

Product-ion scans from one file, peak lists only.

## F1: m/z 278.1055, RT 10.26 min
LARGE (15-100%): 134.096, 210.068
